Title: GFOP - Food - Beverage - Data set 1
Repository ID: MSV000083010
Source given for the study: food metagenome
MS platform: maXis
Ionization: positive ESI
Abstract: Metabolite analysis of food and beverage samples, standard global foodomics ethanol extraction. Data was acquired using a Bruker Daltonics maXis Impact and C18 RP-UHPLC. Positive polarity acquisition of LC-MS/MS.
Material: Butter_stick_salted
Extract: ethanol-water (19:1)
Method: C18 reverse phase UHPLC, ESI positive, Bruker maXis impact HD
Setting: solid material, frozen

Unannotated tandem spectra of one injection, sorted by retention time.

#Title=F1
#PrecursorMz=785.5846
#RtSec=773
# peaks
(184.074 100)
(185.074 5)
(782.553 4)

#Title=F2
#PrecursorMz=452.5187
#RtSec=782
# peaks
(187.037 23)
(188.041 5)
(193.084 4)
(452.519 100)

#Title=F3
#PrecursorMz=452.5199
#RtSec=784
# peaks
(85.102 4)
(187.038 23)
(193.089 9)
(452.521 100)

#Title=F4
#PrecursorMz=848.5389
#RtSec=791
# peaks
(146.982 25)
(226.952 5)
(575.503 23)
(576.509 8)
(597.485 22)
(598.487 10)
(721.475 39)
(722.479 15)
(723.478 3)
(780.550 100)
(781.554 51)
(782.555 12)

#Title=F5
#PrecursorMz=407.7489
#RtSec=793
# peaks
(86.097 30)
(124.999 46)
(155.001 19)
(157.016 24)
(163.016 100)
(171.000 18)
(174.991 32)
(181.026 28)
(184.074 68)
(189.005 49)
(199.001 19)
(239.058 18)
(334.170 52)
(335.165 55)

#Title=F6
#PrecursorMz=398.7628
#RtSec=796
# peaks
(86.098 11)
(115.962 37)
(116.974 10)
(117.961 11)
(125.001 12)
(133.972 17)
(163.016 11)
(247.935 9)
(313.201 11)
(319.197 36)
(331.216 12)
(337.204 100)
(338.210 29)
(355.215 18)
